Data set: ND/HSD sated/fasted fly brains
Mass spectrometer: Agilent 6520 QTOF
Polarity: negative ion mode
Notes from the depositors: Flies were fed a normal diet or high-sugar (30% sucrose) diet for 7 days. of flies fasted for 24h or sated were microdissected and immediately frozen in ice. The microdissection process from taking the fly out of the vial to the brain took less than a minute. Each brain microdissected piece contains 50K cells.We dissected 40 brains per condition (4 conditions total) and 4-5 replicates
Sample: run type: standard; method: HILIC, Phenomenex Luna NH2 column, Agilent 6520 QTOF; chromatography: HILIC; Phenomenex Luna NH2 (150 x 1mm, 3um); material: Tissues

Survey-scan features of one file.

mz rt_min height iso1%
155.061 28.35 6.8e2 -
585.321 28.35 6.6e2 -
578.820 28.35 5.4e2 -
350.108 28.35 5.2e2 -
508.810 28.35 4.9e2 -
390.813 28.36 5.3e2 -
247.041 28.38 1.1e3 -
280.984 28.38 5.3e2 -
353.855 28.40 1.2e3 -
268.901 28.43 7.7e2 -
257.922 28.45 7.0e2 -
706.994 28.45 5.4e2 -
1016.983 28.45 4.8e2 -
417.074 28.46 6.2e2 -
1031.987 28.46 5.3e2 -
275.108 28.46 4.9e2 -
414.866 28.48 1.2e3 -
120.040 28.50 7.6e2 -
272.879 28.51 8.4e2 -
268.156 28.51 5.9e2 -
997.014 28.53 9.6e2 -
432.835 28.53 7.3e2 -
259.921 28.53 6.3e2 -
318.891 28.53 5.7e2 -
150.938 28.55 9.9e2 -
325.017 28.55 7.6e2 -
533.811 28.56 5.7e2 -
413.823 28.58 8.5e2 -
293.177 28.60 1.1e3 -
174.061 28.60 7.9e2 -
272.884 28.60 7.8e2 -
196.996 28.60 6.8e2 -
211.926 28.60 6.4e2 -
413.872 28.63 6.1e2 -
807.986 28.65 6.5e2 -
312.984 28.66 6.8e2 -
612.782 28.68 6.7e2 -
432.831 28.68 6.4e2 -
268.901 28.70 6.2e2 -
492.796 28.70 6.1e2 -
